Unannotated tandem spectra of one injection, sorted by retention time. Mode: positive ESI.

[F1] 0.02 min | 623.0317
{(289.930 488)  (291.926 354)  (331.943 784)  (351.952 522)  (393.963 1442)  (413.971 1167)  (415.966 1004)  (455.983 1420)  (457.980 511)  (475.990 1619)  (477.985 2958)  (540.004 7576)  (541.006 878)  (558.015 2535)  (623.032 10000)}

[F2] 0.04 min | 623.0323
{(289.930 372)  (331.944 643)  (351.952 505)  (393.964 1595)  (413.971 892)  (415.967 971)  (455.983 1199)  (457.980 364)  (475.990 1316)  (477.985 2814)  (540.004 6956)  (541.006 901)  (558.016 2237)  (559.018 352)  (623.032 10000)}

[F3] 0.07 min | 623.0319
{(289.930 455)  (331.944 890)  (351.951 631)  (353.946 343)  (393.963 1464)  (413.971 978)  (415.967 1138)  (455.983 1228)  (457.978 496)  (475.990 1554)  (477.985 2614)  (540.003 7159)  (541.008 861)  (558.015 2329)  (623.032 10000)}

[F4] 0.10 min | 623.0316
{(331.943 768)  (351.951 610)  (393.963 1491)  (413.972 1036)  (415.965 936)  (455.983 1239)  (457.978 428)  (475.989 1242)  (477.985 2563)  (478.985 414)  (540.004 7332)  (541.008 913)  (558.014 2389)  (623.031 10000)}

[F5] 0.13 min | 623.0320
{(289.930 396)  (331.944 855)  (351.952 656)  (353.946 409)  (373.958 333)  (393.964 1432)  (413.972 1132)  (415.967 951)  (455.983 1332)  (457.981 387)  (475.989 1806)  (477.985 2680)  (540.004 7699)  (541.005 840)  (558.016 2326)  (559.016 346)  (623.032 10000)}

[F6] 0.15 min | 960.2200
{(90.943 183)  (337.169 484)  (339.184 5059)  (340.190 1334)  (341.200 1772)  (342.210 309)  (343.175 151)  (343.215 738)  (357.194 750)  (358.203 199)  (359.206 151)  (644.010 10000)  (645.015 1146)  (646.016 326)}

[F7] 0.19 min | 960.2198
{(339.184 6572)  (340.189 1246)  (341.200 3003)  (342.202 358)  (343.215 215)  (344.213 237)  (357.195 1332)  (358.201 276)  (359.203 201)  (644.012 10000)  (645.015 1243)  (646.014 237)}

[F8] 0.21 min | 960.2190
{(158.939 173)  (226.938 238)  (337.161 293)  (339.184 4578)  (340.188 1051)  (341.200 1245)  (342.202 305)  (343.179 226)  (343.216 729)  (357.191 895)  (643.940 166)  (644.009 10000)  (645.014 1414)  (646.001 181)  (692.813 173)}

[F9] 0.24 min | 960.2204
{(80.914 418)  (327.238 333)  (337.170 670)  (339.184 5386)  (340.182 981)  (341.198 2686)  (342.199 459)  (343.217 702)  (357.201 580)  (358.197 598)  (643.938 297)  (644.010 10000)  (645.015 1583)}

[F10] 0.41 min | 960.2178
{(335.174 469)  (339.184 5347)  (340.136 332)  (340.187 1549)  (341.146 346)  (341.200 2487)  (342.201 355)  (343.210 578)  (357.193 1398)  (371.171 312)  (643.927 332)  (644.011 10000)  (645.017 2141)}

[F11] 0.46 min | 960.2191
{(251.072 462)  (339.184 8945)  (340.185 2180)  (341.200 3176)  (343.215 1454)  (357.194 727)  (358.194 372)  (385.195 456)  (644.012 10000)  (645.015 1719)  (646.019 575)  (721.800 372)}

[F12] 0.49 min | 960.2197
{(339.183 6982)  (340.192 1854)  (341.198 2073)  (342.199 493)  (343.216 498)  (357.193 1072)  (391.197 508)  (644.013 10000)  (645.008 1367)  (800.651 508)}

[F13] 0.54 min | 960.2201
{(90.946 623)  (339.184 5186)  (340.187 1621)  (341.200 2040)  (342.207 663)  (343.210 838)  (357.195 670)  (445.270 244)  (644.010 10000)  (645.013 1180)  (646.015 353)  (750.851 248)  (800.347 240)}

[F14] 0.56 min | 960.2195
{(226.938 307)  (339.183 4524)  (340.189 1260)  (341.199 1453)  (342.205 270)  (343.214 741)  (357.191 1048)  (358.204 314)  (644.011 10000)  (645.009 1117)}

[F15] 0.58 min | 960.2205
{(338.175 369)  (339.184 5596)  (340.184 1131)  (341.196 1500)  (342.201 650)  (343.214 490)  (344.220 365)  (357.194 1292)  (358.199 297)  (389.179 325)  (406.192 277)  (606.720 273)  (644.011 10000)  (645.013 2162)}

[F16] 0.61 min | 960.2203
{(288.909 365)  (337.163 550)  (338.185 292)  (339.183 6519)  (340.188 1327)  (341.198 3784)  (342.202 425)  (343.211 864)  (357.197 1521)  (358.189 318)  (389.196 339)  (460.277 331)  (469.818 305)  (644.009 10000)  (645.009 1804)  (646.012 327)}

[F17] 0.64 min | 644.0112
{(227.052 561)  (325.208 1067)  (327.218 2291)  (328.225 1081)  (329.193 527)  (331.143 445)  (339.182 1190)  (340.195 451)  (341.203 1251)  (342.206 533)  (355.176 445)  (496.888 506)  (540.004 575)  (602.022 547)  (622.022 499)  (644.011 10000)}

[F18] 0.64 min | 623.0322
{(289.932 520)  (331.945 615)  (351.953 482)  (353.948 366)  (393.963 1567)  (413.970 959)  (415.967 938)  (455.982 1434)  (457.981 403)  (475.989 1532)  (477.986 2619)  (540.004 7441)  (541.007 956)  (558.014 2506)  (623.032 10000)}

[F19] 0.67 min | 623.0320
{(289.931 465)  (331.943 965)  (351.952 637)  (393.964 1559)  (395.959 375)  (413.972 1165)  (415.967 955)  (455.983 1502)  (457.980 464)  (475.989 1788)  (477.985 2855)  (540.004 7670)  (541.008 928)  (558.014 2360)  (623.032 10000)}

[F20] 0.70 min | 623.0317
{(289.931 477)  (331.944 839)  (351.950 656)  (393.963 1611)  (413.972 905)  (415.967 1046)  (455.982 1460)  (457.980 481)  (475.991 1798)  (477.986 2769)  (478.981 346)  (540.005 7630)  (541.007 973)  (558.017 2454)  (623.031 10000)}

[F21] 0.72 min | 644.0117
{(118.966 425)  (300.076 414)  (325.208 822)  (326.207 730)  (327.220 2294)  (329.202 374)  (339.183 667)  (340.915 374)  (341.199 402)  (602.020 465)  (644.010 10000)}

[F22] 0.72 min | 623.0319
{(289.931 462)  (290.914 400)  (331.943 808)  (351.952 662)  (393.963 1556)  (413.971 917)  (415.966 955)  (455.982 1429)  (457.978 391)  (475.992 1697)  (477.986 2937)  (540.004 7935)  (541.006 1003)  (558.016 2436)  (623.032 10000)}

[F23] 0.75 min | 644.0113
{(167.027 511)  (325.201 511)  (326.202 1058)  (327.219 3496)  (328.222 847)  (339.184 1803)  (341.196 1453)  (369.201 526)  (369.960 555)  (440.901 627)  (486.082 496)  (644.014 10000)}

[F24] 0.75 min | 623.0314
{(289.931 485)  (331.944 835)  (351.951 569)  (393.965 1409)  (413.971 1044)  (415.968 1026)  (455.982 1309)  (457.979 497)  (475.990 1249)  (477.986 2904)  (478.985 398)  (540.004 7148)  (541.006 746)  (558.016 2263)  (623.032 10000)}

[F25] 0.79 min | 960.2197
{(64.939 227)  (132.958 260)  (339.184 5166)  (340.187 1016)  (341.199 1643)  (343.213 646)  (357.198 810)  (644.010 10000)  (645.017 1476)  (646.028 350)}

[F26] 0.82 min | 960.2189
{(90.947 266)  (325.205 344)  (339.183 6313)  (340.185 2170)  (341.201 1937)  (342.166 325)  (342.204 440)  (343.208 458)  (357.192 780)  (358.192 259)  (644.010 10000)  (645.016 1176)}

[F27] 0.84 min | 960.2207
{(172.018 249)  (216.904 280)  (325.201 314)  (337.158 219)  (339.184 4543)  (340.186 1272)  (341.200 2046)  (342.202 773)  (343.180 373)  (343.210 259)  (357.196 665)  (358.199 379)  (644.011 10000)  (645.013 1504)  (652.755 203)}

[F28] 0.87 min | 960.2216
{(325.205 429)  (337.186 254)  (339.181 5205)  (340.185 997)  (341.202 2537)  (342.199 643)  (343.176 347)  (343.212 875)  (357.198 572)  (358.199 354)  (376.213 271)  (644.013 10000)  (645.016 1583)}

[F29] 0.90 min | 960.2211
{(326.208 231)  (337.163 292)  (339.182 4998)  (340.184 1317)  (341.198 1897)  (342.198 346)  (343.214 706)  (357.190 547)  (394.867 224)  (644.011 10000)  (645.016 1219)  (646.017 241)  (658.715 251)  (767.692 234)  (795.803 244)}

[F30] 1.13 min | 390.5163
{(84.927 6013)  (98.957 7573)  (133.071 5544)  (136.981 6247)  (148.997 10000)  (163.087 5779)  (207.082 5468)  (261.097 6326)  (308.986 6171)  (318.973 6013)  (345.158 9373)  (347.182 5703)  (388.178 7889)}

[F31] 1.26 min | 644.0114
{(90.944 676)  (325.204 1467)  (327.173 544)  (327.218 658)  (329.192 586)  (339.183 1975)  (340.183 881)  (341.200 1594)  (370.921 429)  (388.855 592)  (582.005 453)  (602.019 465)  (644.010 10000)}

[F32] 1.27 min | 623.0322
{(125.964 373)  (289.931 535)  (331.944 752)  (351.951 611)  (393.963 1533)  (413.972 860)  (415.967 987)  (455.984 1350)  (457.979 542)  (475.990 1567)  (477.985 3066)  (540.005 7462)  (541.007 903)  (558.015 2479)  (623.033 10000)}

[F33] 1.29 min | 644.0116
{(304.856 587)  (311.129 736)  (325.203 822)  (326.207 564)  (327.178 619)  (327.218 4644)  (339.181 2208)  (340.183 1026)  (341.195 1096)  (373.169 799)  (466.782 564)  (644.009 10000)}

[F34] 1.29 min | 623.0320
{(289.930 464)  (290.914 349)  (331.944 852)  (351.952 627)  (353.946 382)  (393.964 1535)  (413.971 1025)  (415.966 1015)  (455.982 1476)  (457.979 452)  (475.991 1541)  (477.985 2713)  (478.985 369)  (540.004 7126)  (541.006 744)  (558.015 2245)  (623.032 10000)}

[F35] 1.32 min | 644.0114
{(82.991 544)  (175.012 491)  (282.887 415)  (325.204 2139)  (327.219 2390)  (328.232 549)  (339.184 1082)  (413.976 409)  (602.013 620)  (644.011 10000)}

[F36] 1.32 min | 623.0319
{(289.930 508)  (331.945 915)  (351.951 629)  (393.963 1426)  (413.971 1063)  (415.967 910)  (455.983 1417)  (457.977 399)  (475.990 1539)  (477.985 2679)  (540.004 7327)  (541.006 947)  (558.015 2199)  (623.032 10000)}

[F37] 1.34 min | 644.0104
{(164.896 566)  (325.203 2788)  (326.172 832)  (327.219 2355)  (329.009 848)  (329.201 740)  (339.183 3594)  (340.183 1082)  (341.199 2238)  (342.205 740)  (349.185 574)  (361.150 599)  (412.852 657)  (644.011 10000)}

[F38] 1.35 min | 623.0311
{(289.930 449)  (291.925 378)  (331.944 920)  (351.952 679)  (353.946 406)  (373.957 377)  (393.964 1694)  (413.973 965)  (415.965 962)  (455.982 1469)  (457.981 448)  (475.991 1656)  (477.986 2807)  (540.004 7744)  (541.006 891)  (558.016 2609)  (623.032 10000)}

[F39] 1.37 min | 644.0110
{(80.914 541)  (325.197 2225)  (327.216 3176)  (328.226 1121)  (331.081 541)  (339.184 873)  (341.201 1306)  (343.208 703)  (354.886 518)  (436.053 518)  (452.815 533)  (468.068 634)  (480.871 502)  (602.027 842)  (622.025 757)  (644.013 10000)}

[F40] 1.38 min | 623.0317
{(287.936 352)  (289.929 564)  (331.945 709)  (351.952 631)  (373.955 363)  (393.964 1648)  (413.970 1108)  (415.967 1278)  (455.983 1580)  (457.979 562)  (475.991 1688)  (477.986 2751)  (540.004 7831)  (541.006 987)  (558.016 2744)  (623.032 10000)}

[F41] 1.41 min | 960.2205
{(337.168 258)  (339.183 6724)  (340.184 789)  (341.165 283)  (341.198 2118)  (342.196 223)  (343.220 576)  (357.193 1097)  (358.195 515)  (359.222 296)  (369.197 420)  (434.880 232)  (627.670 315)  (644.012 10000)  (644.944 232)  (645.011 1230)  (646.017 359)  (702.753 248)}

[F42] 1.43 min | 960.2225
{(82.911 278)  (90.945 252)  (226.936 285)  (339.184 6704)  (340.185 1215)  (341.197 1973)  (342.209 490)  (343.182 272)  (343.215 993)  (357.195 889)  (359.206 292)  (644.012 10000)  (645.012 1044)  (646.010 292)}

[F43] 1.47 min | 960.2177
{(90.944 226)  (226.933 235)  (337.165 235)  (339.181 4602)  (340.190 1191)  (341.199 1625)  (342.200 238)  (343.177 190)  (343.216 419)  (357.194 1613)  (358.195 187)  (644.011 10000)  (645.014 1322)}

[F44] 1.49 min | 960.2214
{(337.178 234)  (339.184 5127)  (340.189 1074)  (341.198 1389)  (342.201 303)  (343.215 510)  (344.226 216)  (357.197 721)  (579.014 176)  (644.011 10000)  (645.012 1223)  (646.007 263)  (804.908 174)}

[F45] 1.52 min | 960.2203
{(158.943 303)  (337.164 270)  (337.190 243)  (339.183 5854)  (340.186 1497)  (341.197 1653)  (342.202 630)  (343.176 290)  (343.213 453)  (344.213 223)  (355.184 237)  (357.196 1876)  (358.199 247)  (359.216 300)  (644.010 10000)  (645.018 1797)  (645.990 230)  (813.707 223)}

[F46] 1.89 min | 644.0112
{(158.939 587)  (288.915 474)  (300.900 481)  (325.202 1477)  (327.220 2805)  (328.225 530)  (329.192 594)  (339.183 1873)  (341.194 742)  (343.216 798)  (354.887 495)  (432.830 608)  (480.803 622)  (644.009 10000)}

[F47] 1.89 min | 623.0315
{(289.931 483)  (331.942 883)  (351.950 527)  (393.964 1775)  (413.972 1008)  (415.967 968)  (455.983 1275)  (457.979 493)  (475.991 1466)  (477.986 2697)  (540.004 8165)  (541.006 710)  (558.015 2219)  (623.031 10000)}

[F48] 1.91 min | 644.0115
{(325.105 523)  (325.168 648)  (325.202 987)  (326.211 1311)  (327.220 3357)  (328.215 508)  (329.194 626)  (339.183 2128)  (341.199 1775)  (372.897 508)  (390.912 515)  (582.017 670)  (602.024 876)  (644.008 10000)}

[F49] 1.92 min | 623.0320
{(289.932 416)  (331.944 823)  (351.951 762)  (353.946 427)  (393.963 1645)  (413.971 966)  (415.968 946)  (455.982 1249)  (457.978 349)  (475.990 1642)  (477.985 2732)  (540.004 7437)  (541.006 758)  (558.015 2199)  (623.032 10000)}

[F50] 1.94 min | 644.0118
{(90.943 471)  (220.913 507)  (280.993 601)  (312.982 514)  (325.204 2600)  (327.220 2440)  (328.222 529)  (339.179 1499)  (340.195 818)  (341.204 1057)  (373.224 507)  (406.995 507)  (432.018 500)  (437.311 492)  (454.855 666)  (466.814 601)  (514.800 666)  (518.008 485)  (602.021 876)  (622.027 601)  (644.012 10000)}

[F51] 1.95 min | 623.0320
{(289.932 432)  (331.945 820)  (351.951 698)  (393.964 1423)  (413.971 1168)  (415.965 1023)  (455.982 1430)  (457.978 417)  (475.990 1717)  (477.985 2795)  (540.004 8026)  (541.008 980)  (558.015 2590)  (623.031 10000)}

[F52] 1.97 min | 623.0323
{(289.930 470)  (331.944 767)  (351.951 618)  (393.963 1462)  (413.971 1026)  (415.965 960)  (455.983 1368)  (457.980 514)  (475.990 1533)  (477.986 2730)  (540.005 7344)  (541.005 880)  (558.015 2669)  (623.031 10000)}

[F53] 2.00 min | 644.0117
{(80.915 487)  (325.204 1389)  (326.211 537)  (327.184 487)  (327.221 2993)  (329.194 952)  (339.184 1969)  (341.201 701)  (518.819 480)  (644.011 10000)}

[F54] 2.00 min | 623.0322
{(289.932 376)  (331.944 689)  (351.949 485)  (393.963 1500)  (413.970 947)  (415.967 882)  (455.983 1514)  (475.989 1328)  (477.985 2739)  (540.003 7556)  (541.005 822)  (558.014 2146)  (623.032 10000)}

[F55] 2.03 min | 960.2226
{(90.945 453)  (327.223 215)  (339.182 4280)  (340.187 1482)  (341.199 2014)  (342.205 507)  (343.173 282)  (343.211 573)  (344.208 215)  (357.197 950)  (358.209 253)  (644.011 10000)  (645.009 1958)  (646.013 295)}

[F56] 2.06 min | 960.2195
{(90.944 201)  (339.185 4329)  (340.187 1187)  (341.200 1255)  (342.201 781)  (343.219 509)  (357.193 666)  (358.194 396)  (644.012 10000)  (645.008 1370)  (646.016 225)}

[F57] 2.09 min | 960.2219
{(339.185 5127)  (340.186 991)  (341.196 2917)  (342.207 771)  (343.216 651)  (357.195 1133)  (358.199 339)  (644.013 10000)  (644.094 239)  (645.016 1592)  (795.847 223)}

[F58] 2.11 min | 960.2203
{(90.945 313)  (226.930 255)  (337.169 248)  (339.183 7041)  (340.186 1653)  (341.199 2037)  (342.206 612)  (343.175 238)  (343.216 486)  (357.193 1302)  (644.012 10000)  (645.023 1174)  (646.010 432)  (774.643 231)}

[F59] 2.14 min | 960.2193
{(338.205 243)  (339.184 5576)  (340.188 1259)  (341.197 2399)  (342.202 522)  (343.214 882)  (355.175 269)  (357.197 1433)  (644.010 10000)  (645.009 1709)  (646.021 338)}

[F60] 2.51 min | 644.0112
{(325.200 2170)  (327.219 2590)  (328.218 879)  (339.186 2722)  (340.188 626)  (341.199 1012)  (343.215 1378)  (388.874 799)  (508.843 652)  (602.025 446)  (644.011 10000)}

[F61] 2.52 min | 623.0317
{(289.930 517)  (331.945 916)  (351.950 619)  (353.946 383)  (373.958 373)  (393.964 1759)  (395.958 383)  (413.971 1288)  (415.968 920)  (455.984 1481)  (457.978 506)  (475.989 1762)  (477.986 3224)  (478.987 459)  (540.005 8197)  (541.008 993)  (558.016 2478)  (623.032 10000)}

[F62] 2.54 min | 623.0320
{(289.932 372)  (331.944 835)  (351.950 476)  (393.964 1454)  (413.970 1094)  (415.967 906)  (455.982 1565)  (457.982 509)  (475.990 1640)  (477.986 2866)  (540.005 7810)  (541.006 981)  (558.016 2551)  (623.032 10000)}

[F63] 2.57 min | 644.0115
{(240.911 450)  (325.203 665)  (327.182 672)  (327.216 2734)  (328.227 1559)  (339.187 739)  (341.193 1102)  (343.169 672)  (346.911 450)  (506.834 450)  (602.017 699)  (622.029 504)  (644.010 10000)}

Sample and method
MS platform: maXis
Preparation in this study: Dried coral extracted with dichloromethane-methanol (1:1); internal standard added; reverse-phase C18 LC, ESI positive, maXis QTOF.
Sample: run type: standard; extract: dichloromethane-methanol (1:1); method: C18 reverse phase, ESI positive, maXis
Dataset: Sarcophyton coral samples from Palau
